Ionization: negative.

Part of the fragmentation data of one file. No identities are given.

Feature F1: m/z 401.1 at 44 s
57.0 999
59.0 392
62.5 214
134.0 470
203.9 234
220.2 263
387.5 241

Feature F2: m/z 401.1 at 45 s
57.0 268
69.3 200
90.6 181
99.0 302
105.0 171
164.4 188
183.5 175
193.1 662
202.5 182
216.2 999
221.1 322
223.3 185
304.3 221
358.1 180

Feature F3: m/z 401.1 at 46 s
51.8 174
55.6 169
57.0 161
57.8 158
59.0 223
75.3 182
101.8 165
193.0 246
216.2 999
221.1 243
304.3 243
319.0 180
323.8 208

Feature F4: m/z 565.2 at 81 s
59.0 470
71.4 237
80.0 226
92.9 238
98.6 263
118.3 265
162.9 216
167.5 242
177.1 999
187.8 253
205.5 276
220.2 379
371.3 259

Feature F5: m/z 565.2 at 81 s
50.4 770
50.4 683
52.8 715
53.5 732
76.5 748
156.1 999
177.1 895
194.0 807
203.5 776
219.2 860
263.8 832

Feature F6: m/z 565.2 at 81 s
53.5 125
59.0 168
71.0 171
113.9 138
141.4 152
172.1 179
177.1 310
215.1 999
304.3 191
318.5 158

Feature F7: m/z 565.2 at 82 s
80.5 626
91.3 654
118.5 711
146.4 695
177.1 999
220.2 736
245.7 609
334.5 664
338.3 656
343.7 652
456.5 699
536.9 654

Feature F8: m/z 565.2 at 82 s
57.3 647
66.1 651
100.6 696
119.7 737
177.2 599
190.4 766
220.2 999
291.4 789
320.7 638
524.6 739

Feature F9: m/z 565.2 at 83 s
57.2 110
63.6 107
134.5 114
135.9 122
185.7 107
215.1 999
219.6 109
276.1 130
304.3 139
306.8 106

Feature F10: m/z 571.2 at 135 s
53.2 87
71.0 117
99.0 999
107.5 86
107.9 94
108.0 86
109.0 163
121.0 116
122.0 464
123.0 193
129.2 91
135.0 124
136.1 93
147.0 147
148.1 132
163.0 600
164.0 844
168.9 103
179.1 163
220.2 120
290.4 104
301.9 86

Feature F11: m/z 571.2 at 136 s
82.9 56
87.4 43
99.0 696
109.0 241
122.0 142
123.0 239
136.1 75
139.2 42
147.0 65
149.1 60
164.0 62
179.1 999
207.1 66
220.2 61
221.1 46
237.1 52
327.1 51
373.1 96

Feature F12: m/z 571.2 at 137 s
53.2 133
66.3 114
67.4 106
99.0 850
99.0 114
109.0 222
122.0 140
179.1 999
184.8 111
193.1 125
220.2 173
248.5 121
327.1 143
401.5 149

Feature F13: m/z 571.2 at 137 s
56.6 502
87.4 536
99.0 992
99.8 523
100.6 507
118.9 474
143.5 543
164.0 802
188.4 538
220.2 999

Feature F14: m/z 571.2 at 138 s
73.3 126
99.0 195
123.0 136
129.6 108
155.8 118
179.1 261
215.1 498
215.1 519
246.6 117
252.9 141
373.1 999

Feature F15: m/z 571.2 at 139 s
55.7 874
82.4 832
84.5 996
105.8 843
164.0 999
188.0 953
293.9 917

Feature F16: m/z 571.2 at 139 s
60.0 162
89.6 153
170.0 172
187.6 179
215.1 577
215.1 999
254.0 168
304.3 265
311.4 181
373.1 362

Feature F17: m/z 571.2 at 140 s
88.0 881
161.4 801
174.4 769
179.1 846
220.3 999
221.1 739
311.3 851
530.8 950
547.1 746
564.4 752

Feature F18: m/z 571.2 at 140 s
65.4 620
80.5 690
109.6 741
128.8 717
160.1 612
197.0 612
220.3 999
398.7 655
406.2 696

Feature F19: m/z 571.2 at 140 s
62.9 562
85.1 622
134.5 550
172.0 574
220.2 999
316.4 572
467.0 658

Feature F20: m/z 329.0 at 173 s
62.8 695
65.8 610
179.9 758
203.4 621
220.2 999
228.7 737
229.2 694

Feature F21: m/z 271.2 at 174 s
52.9 137
57.9 139
59.0 148
69.0 151
71.9 140
107.0 164
119.0 999
128.9 140
191.0 171
220.2 265

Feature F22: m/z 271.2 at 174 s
51.2 77
59.0 84
60.4 80
63.0 91
65.0 94
83.0 122
93.0 159
94.7 79
99.1 184
107.0 437
114.9 86
119.0 999
125.1 441
145.0 90
151.0 972
171.2 95
212.9 87
220.2 97
220.2 102
235.1 81
257.9 88
271.1 86

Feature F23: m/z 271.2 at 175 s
93.0 97
99.1 182
107.0 152
119.0 397
125.1 269
145.0 91
151.0 999
177.0 66
191.1 126
214.0 46
217.9 65
235.1 53
271.1 397
271.2 450

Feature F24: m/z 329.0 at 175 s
51.5 553
58.5 661
88.8 597
118.3 626
119.7 657
199.1 626
200.8 725
220.2 999
252.9 704

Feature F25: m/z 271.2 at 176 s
93.0 93
99.1 57
107.0 82
119.0 375
125.1 92
145.0 29
151.0 999
165.0 25
177.0 159
191.1 50
217.9 67
235.1 25
271.1 687
271.2 189

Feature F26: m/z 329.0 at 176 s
50.2 545
69.5 523
74.4 502
75.8 500
143.2 489
198.7 622
220.2 999
326.3 552

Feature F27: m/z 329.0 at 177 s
53.0 872
55.8 739
60.7 833
70.3 823
76.9 928
86.2 770
116.7 751
119.7 897
154.7 769
173.7 815
220.2 999

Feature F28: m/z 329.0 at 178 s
59.1 676
62.4 714
69.6 724
69.9 667
94.7 772
100.3 665
100.8 656
122.7 799
220.2 999
259.2 770
266.5 769

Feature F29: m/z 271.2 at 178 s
83.0 21
93.0 127
107.0 74
109.1 29
119.0 345
125.1 109
145.0 29
151.0 999
177.0 114
191.1 33
217.9 32
271.1 677
271.2 253

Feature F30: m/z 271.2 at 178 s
63.0 37
65.0 94
71.0 25
83.0 87
83.0 22
93.0 148
99.1 29
107.0 210
109.1 31
119.0 672
125.1 145
145.0 30
151.0 999
165.0 28
177.0 102
191.1 22
220.2 26
271.1 164
271.2 82
